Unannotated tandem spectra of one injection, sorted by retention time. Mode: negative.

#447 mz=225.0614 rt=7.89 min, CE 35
179.0456:100 180.9827:13 205.0164:4 207.0641:31

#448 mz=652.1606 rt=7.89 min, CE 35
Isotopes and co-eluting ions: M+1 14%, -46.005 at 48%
285.1346:13 562.9838:14 584.0395:53 589.0847:10 595.8788:7 602.1616:34 605.8193:62 606.7520:50 608.0356:74 628.8842:68 630.5304:11 633.9202:12 643.2413:100

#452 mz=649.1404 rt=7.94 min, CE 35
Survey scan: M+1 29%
252.8560:5 517.1099:4 531.2339:6 589.2213:7 594.2073:5 602.8729:7 605.2276:100 625.7836:5 628.1346:5

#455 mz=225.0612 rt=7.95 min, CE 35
110.9622:4 164.8118:4 179.0288:100 180.9235:25 195.0824:5 198.8561:3 206.9981:29

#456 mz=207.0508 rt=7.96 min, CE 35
161.0600:82 163.0264:100 180.1074:4

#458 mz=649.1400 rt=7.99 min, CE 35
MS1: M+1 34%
269.1841:7 565.1750:9 588.6840:5 589.3188:8 602.7177:6 605.2576:100 606.8295:8 620.6476:7 630.5098:20 631.6586:7

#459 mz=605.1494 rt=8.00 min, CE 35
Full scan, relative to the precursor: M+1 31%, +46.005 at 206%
269.1251:100 310.8473:3 443.2026:4 473.1897:29 511.7333:4 545.2435:24 563.2603:58

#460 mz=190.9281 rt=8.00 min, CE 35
146.8155:100

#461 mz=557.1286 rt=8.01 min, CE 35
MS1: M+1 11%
326.9694:4 467.8763:3 471.3574:4 513.2537:100 520.2739:4

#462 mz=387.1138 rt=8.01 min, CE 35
296.9138:6 341.0947:100

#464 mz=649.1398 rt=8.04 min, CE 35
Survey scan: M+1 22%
431.3359:3 564.0278:6 589.5198:4 602.8863:10 605.2320:100 607.3080:10 621.4681:4 626.2960:19 630.9476:8

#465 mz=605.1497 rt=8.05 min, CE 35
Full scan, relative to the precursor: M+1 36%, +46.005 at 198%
269.1357:100 311.1940:8 443.2681:5 473.3317:30 545.3079:38 558.7521:4 563.2224:68 564.2792:3 591.3964:3

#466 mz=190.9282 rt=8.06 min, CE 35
146.8665:100

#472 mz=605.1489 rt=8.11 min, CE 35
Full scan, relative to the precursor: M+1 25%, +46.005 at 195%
269.1178:100 443.2115:7 455.3497:3 473.2748:33 474.2937:3 545.4389:14 558.7936:4 563.3157:63

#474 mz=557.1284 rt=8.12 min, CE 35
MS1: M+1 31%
451.9517:6 471.1212:5 482.9182:13 510.5020:19 513.2947:100

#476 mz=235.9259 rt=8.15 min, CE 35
145.8945:100 191.9318:24

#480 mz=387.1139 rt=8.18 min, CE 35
341.0808:100 369.0569:6

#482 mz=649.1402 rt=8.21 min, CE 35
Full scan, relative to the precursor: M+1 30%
306.0721:30 447.4941:84 463.1348:49 486.8865:48 504.0605:17 545.9017:50 571.2361:11 582.7150:10 604.7800:89 605.4780:31 606.7067:100 607.5001:87 618.7971:27 632.9483:19

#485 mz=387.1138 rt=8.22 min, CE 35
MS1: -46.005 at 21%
341.0926:100 368.8106:3

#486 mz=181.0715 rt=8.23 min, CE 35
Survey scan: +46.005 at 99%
58.9750:3 88.8745:20 100.9512:47 113.0839:9 118.9127:39 130.8892:24 136.9330:33 142.9065:12 144.8390:4 148.9112:9 160.9900:7 163.0671:100

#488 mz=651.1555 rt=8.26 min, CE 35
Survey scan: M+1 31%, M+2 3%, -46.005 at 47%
327.6921:20 504.7683:34 520.9281:40 583.4354:43 591.5392:44 605.3375:100 607.4815:60 620.3917:20 623.2300:80 632.4073:32 633.0574:30

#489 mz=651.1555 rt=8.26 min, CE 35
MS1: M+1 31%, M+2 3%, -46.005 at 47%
285.9771:66 314.2684:18 489.1360:17 542.0793:14 556.0402:18 564.3900:25 584.3906:86 605.5959:51 606.4666:84 607.5837:32 609.2107:45 629.6999:52 633.8907:18 638.6623:100

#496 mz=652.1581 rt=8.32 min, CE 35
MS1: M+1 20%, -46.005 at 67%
316.3174:40 437.8601:11 512.9772:31 564.4418:24 567.0403:21 584.0004:21 588.1701:16 589.9348:16 605.8881:37 606.8680:34 608.6458:22 609.5513:45 617.7738:100 636.1738:73

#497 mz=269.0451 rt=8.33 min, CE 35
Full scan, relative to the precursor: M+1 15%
107.0449:8 149.0739:16 151.0140:6 183.0874:12 196.1926:5 201.0822:13 223.1027:100 225.0141:96 226.0571:7 227.0467:14 230.9688:5 251.0158:18 260.0122:5 269.0421:9

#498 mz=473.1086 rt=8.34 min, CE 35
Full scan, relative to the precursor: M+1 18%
268.1368:49 269.1357:100 270.0333:13 311.1646:11 323.2722:3 400.2583:3 413.1362:7 426.9467:7

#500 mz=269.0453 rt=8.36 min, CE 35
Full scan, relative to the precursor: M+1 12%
148.9410:41 151.0420:8 180.1288:21 181.0385:8 182.9500:17 197.1138:19 201.1191:26 206.8031:7 223.0623:100 225.2419:61 226.0941:27 227.1470:16 241.2388:11 250.9150:32

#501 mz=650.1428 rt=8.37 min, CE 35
346.9264:3 357.1228:7 431.9280:19 559.6426:9 565.6267:18 588.8362:5 593.6918:10 603.6949:15 605.7220:14 606.3735:100 614.2869:15 635.3810:6 636.5110:22

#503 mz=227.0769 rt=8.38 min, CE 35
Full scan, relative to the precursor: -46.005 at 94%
181.0108:100 182.9973:5 208.9422:10

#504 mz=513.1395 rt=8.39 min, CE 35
157.2068:13 163.0082:100 349.0450:91 367.1309:32 413.2366:12 424.9987:15 433.8297:24 438.6825:10 450.8918:10 466.9635:66 469.2118:28 470.0471:11 481.9879:19 495.3192:18

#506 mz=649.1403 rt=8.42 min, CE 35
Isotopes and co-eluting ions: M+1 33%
502.6626:5 564.5972:3 589.2855:9 599.3712:8 605.2800:100 606.2590:5 617.8005:10 626.0536:11 630.7796:10

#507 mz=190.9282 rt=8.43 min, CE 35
146.9179:100

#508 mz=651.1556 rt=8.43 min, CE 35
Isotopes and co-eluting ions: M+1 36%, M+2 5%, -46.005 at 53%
509.2341:14 541.9774:19 577.5764:34 587.7311:15 592.6049:35 605.8602:100 625.7514:23 628.6767:65

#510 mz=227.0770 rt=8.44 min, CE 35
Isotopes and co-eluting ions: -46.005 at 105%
181.0432:100 208.9351:13 211.0713:8

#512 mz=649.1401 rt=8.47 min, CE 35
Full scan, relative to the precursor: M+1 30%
268.9081:3 537.2386:4 564.7099:5 596.4434:5 603.0239:8 605.2332:100 617.4539:3 621.4196:4 629.8670:5

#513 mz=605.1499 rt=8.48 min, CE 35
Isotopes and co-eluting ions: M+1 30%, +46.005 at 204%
269.0990:100 311.1361:9 443.2319:10 455.1837:4 473.2321:37 545.2574:22 563.2734:75 596.9300:6

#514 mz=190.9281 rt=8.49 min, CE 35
146.8987:100

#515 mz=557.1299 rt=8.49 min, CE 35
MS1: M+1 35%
425.9118:4 513.2543:100 538.8651:10

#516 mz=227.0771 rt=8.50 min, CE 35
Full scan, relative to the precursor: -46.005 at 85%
180.9944:100 182.8138:4 209.0393:27 210.8573:7

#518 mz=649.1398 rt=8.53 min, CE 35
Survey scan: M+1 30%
560.1506:6 574.9828:3 588.6697:9 602.7692:7 605.2076:100 606.5073:9 616.7114:12 622.8068:4 625.8975:4 631.7968:3

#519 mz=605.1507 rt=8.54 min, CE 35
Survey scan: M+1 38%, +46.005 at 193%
269.1100:100 311.2675:10 443.2346:7 473.2870:35 545.2315:51 558.8201:4 562.7363:3 563.3652:56

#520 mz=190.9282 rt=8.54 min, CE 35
146.8196:100

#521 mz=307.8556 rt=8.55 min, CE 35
218.0319:4 261.0320:5 262.0501:4 263.8315:100

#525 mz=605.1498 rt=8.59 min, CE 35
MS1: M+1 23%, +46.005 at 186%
252.9965:5 269.1288:100 311.1626:10 455.2421:4 473.2400:45 545.3360:37 552.3402:6 558.8971:3 563.3486:67

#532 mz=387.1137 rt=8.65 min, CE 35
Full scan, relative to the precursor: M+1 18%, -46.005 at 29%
341.1516:100

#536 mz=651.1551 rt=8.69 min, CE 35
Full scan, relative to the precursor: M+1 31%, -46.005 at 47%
285.1576:3 560.7990:9 566.1454:5 579.2014:3 588.8536:12 605.2763:100 607.5004:12

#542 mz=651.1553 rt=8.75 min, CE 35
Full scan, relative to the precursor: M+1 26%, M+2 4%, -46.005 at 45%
248.7633:9 458.9173:9 563.2138:11 565.0809:22 577.2325:31 586.9169:10 605.0260:100 606.7937:92 607.4368:12 625.1950:7 628.7257:39 632.6226:16 642.7895:14 643.8378:15

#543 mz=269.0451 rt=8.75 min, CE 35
149.0511:27 151.0795:7 158.9973:10 181.1932:11 183.0333:21 189.2091:11 196.9974:11 200.9731:19 223.0211:71 224.1801:7 225.1357:100 226.0967:14 227.1988:16 250.9517:13

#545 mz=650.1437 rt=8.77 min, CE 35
269.0937:17 427.9283:8 562.9390:6 584.5361:4 590.2818:4 603.9038:16 605.5407:95 606.3023:100 618.7743:20 624.1550:9

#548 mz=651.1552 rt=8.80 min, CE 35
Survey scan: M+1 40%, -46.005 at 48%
429.0242:7 545.4031:19 560.7368:21 563.3638:6 586.9521:6 605.1312:36 607.1821:100 632.8520:5 634.0700:25

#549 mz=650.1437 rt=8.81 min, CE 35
269.2602:9 475.9377:9 486.7106:12 505.2352:20 565.3001:26 575.7579:15 576.9410:29 603.8460:18 605.0305:13 606.2416:100 627.4504:30 631.5129:11 632.4308:21 636.8078:29

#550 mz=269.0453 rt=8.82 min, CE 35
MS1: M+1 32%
116.9156:5 149.0814:23 150.9281:5 183.0358:4 197.0903:8 201.0112:17 208.9767:9 223.0934:84 224.9458:100 226.0860:13 227.1497:16 239.2904:5 251.0018:32

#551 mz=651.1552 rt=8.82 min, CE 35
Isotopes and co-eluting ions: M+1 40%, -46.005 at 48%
506.4022:32 539.8212:25 562.1747:18 572.7326:21 575.7681:19 605.8426:100 606.8644:36 607.8447:19 608.8010:24 620.5645:13 621.4375:20 623.2901:12 633.7823:45 634.6179:27

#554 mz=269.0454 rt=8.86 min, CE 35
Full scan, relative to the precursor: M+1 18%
148.9215:25 150.9748:13 159.1957:8 181.0436:9 183.0257:14 197.0858:7 200.8870:12 223.0047:87 224.0286:16 225.0715:100 225.9306:13 226.9112:22 241.1113:10 250.9611:45

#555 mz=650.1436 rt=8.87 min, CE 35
519.9794:11 575.9827:6 590.5074:5 604.1371:23 606.2583:100 626.5996:16 628.6451:7 641.2159:10

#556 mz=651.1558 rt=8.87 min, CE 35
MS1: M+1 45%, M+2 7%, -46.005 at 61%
480.0502:13 505.7945:11 582.6957:38 605.7237:61 606.6826:30 611.2587:15 628.7834:100 633.6603:39 644.5696:7

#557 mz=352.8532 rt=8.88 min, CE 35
218.9063:15 262.9314:100 265.0444:29 291.1404:4 307.0785:25 308.9880:29

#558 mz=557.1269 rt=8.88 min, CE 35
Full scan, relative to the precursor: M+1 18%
383.1356:8 482.6555:5 496.0791:5 510.8609:7 513.1998:100 539.4365:10

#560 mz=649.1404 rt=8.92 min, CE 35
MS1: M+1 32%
378.9427:5 602.9559:7 605.2763:100 625.9105:15

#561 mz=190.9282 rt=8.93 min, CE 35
146.8869:100

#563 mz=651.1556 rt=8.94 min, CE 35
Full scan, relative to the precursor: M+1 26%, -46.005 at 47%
488.4689:20 518.9205:16 545.5022:23 555.1098:15 579.0679:9 605.8105:100 606.9410:10 608.5250:33 613.3799:50 620.5633:32 628.8206:12 629.9114:32 633.4846:26 635.0294:42

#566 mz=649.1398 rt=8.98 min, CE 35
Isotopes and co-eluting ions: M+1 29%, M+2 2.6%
543.9753:4 564.1949:3 599.8797:3 602.8511:12 605.3193:100 607.4809:7

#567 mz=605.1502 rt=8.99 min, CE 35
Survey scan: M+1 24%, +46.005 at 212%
268.0587:3 269.1365:100 311.1997:5 443.0745:4 473.2418:28 545.3143:25 558.8924:6 561.7125:4 563.2548:57

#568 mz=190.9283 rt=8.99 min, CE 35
146.8511:100

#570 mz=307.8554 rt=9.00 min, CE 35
145.0915:3 164.1279:3 218.0266:6 263.8866:100 289.1279:4

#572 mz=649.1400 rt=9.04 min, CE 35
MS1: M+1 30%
431.2423:5 602.7544:14 605.2823:100 607.4682:10 612.6577:16 625.9201:10

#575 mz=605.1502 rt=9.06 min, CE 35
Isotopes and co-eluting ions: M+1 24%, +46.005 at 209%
269.0023:100 311.0516:10 443.2935:9 455.3068:4 473.2631:35 545.2984:31 563.2038:86 581.9222:4 595.7678:3

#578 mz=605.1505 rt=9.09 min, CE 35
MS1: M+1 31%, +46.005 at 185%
269.0985:100 443.2196:8 455.1211:4 473.3010:30 545.2497:23 563.3270:72

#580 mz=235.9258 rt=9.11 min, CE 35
145.9021:100 147.8895:3 220.9813:3

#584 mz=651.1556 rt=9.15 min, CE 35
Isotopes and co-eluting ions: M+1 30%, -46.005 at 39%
269.2322:25 284.8160:32 315.2275:17 505.9818:13 506.9811:14 558.7254:22 586.0724:26 588.7462:44 605.2629:80 607.3401:43 609.3319:12 619.3836:100 623.1232:74 636.5035:19

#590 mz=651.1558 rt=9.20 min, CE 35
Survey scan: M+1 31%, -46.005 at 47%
416.8167:3 503.1325:8 507.0565:5 560.7216:4 577.0347:4 578.9320:8 589.8027:3 605.0142:100 628.3593:10 633.7980:6

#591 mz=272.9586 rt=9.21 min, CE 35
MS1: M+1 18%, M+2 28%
114.9833:5 158.8824:100 228.8867:28

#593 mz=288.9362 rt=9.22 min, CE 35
159.0143:11 174.9701:100 245.0079:30

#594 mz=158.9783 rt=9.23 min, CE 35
114.9091:100 130.9144:6

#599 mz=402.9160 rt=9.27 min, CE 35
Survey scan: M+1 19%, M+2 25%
273.0362:4 288.9578:100

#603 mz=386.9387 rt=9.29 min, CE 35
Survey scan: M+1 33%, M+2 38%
272.9380:100

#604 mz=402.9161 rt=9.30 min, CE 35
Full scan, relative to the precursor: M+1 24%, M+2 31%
273.0570:4 288.9586:100

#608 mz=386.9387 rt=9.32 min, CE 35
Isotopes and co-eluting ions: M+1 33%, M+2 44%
272.9572:100

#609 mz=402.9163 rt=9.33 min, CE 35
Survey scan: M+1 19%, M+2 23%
272.9696:4 288.9617:100

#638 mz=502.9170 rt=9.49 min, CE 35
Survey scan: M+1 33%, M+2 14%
158.9809:4 272.9816:56 274.0053:34 274.9581:32 387.0197:64 388.0251:94 388.9601:100

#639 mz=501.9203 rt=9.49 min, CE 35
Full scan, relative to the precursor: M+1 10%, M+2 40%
273.0004:51 274.0283:14 386.9342:100 387.9867:44

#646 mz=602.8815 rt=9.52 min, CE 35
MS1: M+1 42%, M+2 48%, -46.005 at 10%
488.0681:11 489.0729:3 502.0934:3 517.8572:3 556.9003:100 558.9066:5 580.6311:5

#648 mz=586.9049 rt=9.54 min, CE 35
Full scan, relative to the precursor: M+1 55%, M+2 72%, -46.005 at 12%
427.0834:9 457.1943:7 471.1026:7 472.7928:11 475.4304:3 485.1255:4 540.8930:100 542.8842:3 557.0454:4 558.7369:4 577.0045:5

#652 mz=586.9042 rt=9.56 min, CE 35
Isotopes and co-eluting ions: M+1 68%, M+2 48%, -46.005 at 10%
427.0784:8 429.3647:17 472.2774:29 473.0311:34 485.0001:21 494.0540:8 503.2082:15 530.9312:10 533.1494:14 540.8831:100 542.9562:20 555.1516:8 563.9948:7 569.0766:8

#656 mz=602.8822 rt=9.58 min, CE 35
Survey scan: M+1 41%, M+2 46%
487.2225:9 488.5595:4 519.0051:6 529.0402:10 556.9091:100 558.5110:7 602.8740:3

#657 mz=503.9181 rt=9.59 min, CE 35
272.9749:35 274.0387:17 274.9785:34 276.0828:6 386.9547:26 388.1020:32 388.9654:100 390.0022:33

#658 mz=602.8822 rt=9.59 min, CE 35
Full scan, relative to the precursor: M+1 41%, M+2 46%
269.2069:52 290.9138:6 473.2968:13 474.9629:7 489.0602:7 489.9122:8 491.1677:26 544.9947:9 557.9388:54 559.0337:100 563.3615:9 576.1657:9 576.8709:28 586.4383:6

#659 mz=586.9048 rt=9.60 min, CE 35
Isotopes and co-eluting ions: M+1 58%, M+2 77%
443.1687:5 459.0368:38 472.6993:3 474.9944:22 542.9094:100 544.9285:5 560.7341:21

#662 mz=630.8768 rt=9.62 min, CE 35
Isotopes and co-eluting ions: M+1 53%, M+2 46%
289.0287:5 386.9785:4 403.0006:20 514.9341:8 516.2321:14 516.9206:100

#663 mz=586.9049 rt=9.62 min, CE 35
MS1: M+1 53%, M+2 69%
174.8857:8 473.0523:15 484.9075:26 500.9225:9 514.1426:11 533.2454:23 540.9013:100 542.9843:22 559.0056:16 578.0643:23

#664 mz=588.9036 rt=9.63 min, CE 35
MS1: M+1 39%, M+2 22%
174.9919:18 443.1730:5 443.9399:3 459.0063:100 474.8455:33 505.1394:5 542.1472:13 542.9720:74 545.0419:4 560.7741:46 565.0588:5

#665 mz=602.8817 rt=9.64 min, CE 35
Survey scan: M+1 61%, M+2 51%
269.1698:20 289.2201:8 459.0923:7 473.2811:11 474.6604:6 491.0663:12 530.7732:8 545.4874:6 548.8640:4 557.7788:49 558.8608:100 563.4966:13 576.5538:27 587.0651:6

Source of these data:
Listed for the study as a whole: Petroselinum crispum, blank sample
MS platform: LTQ-FT (Thermo Fisher Scientific)
Run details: cultivar: Paramount; organism: Petroselinum crispum; tissue: shoot
Title: LC-MS analysis of parsley
Repository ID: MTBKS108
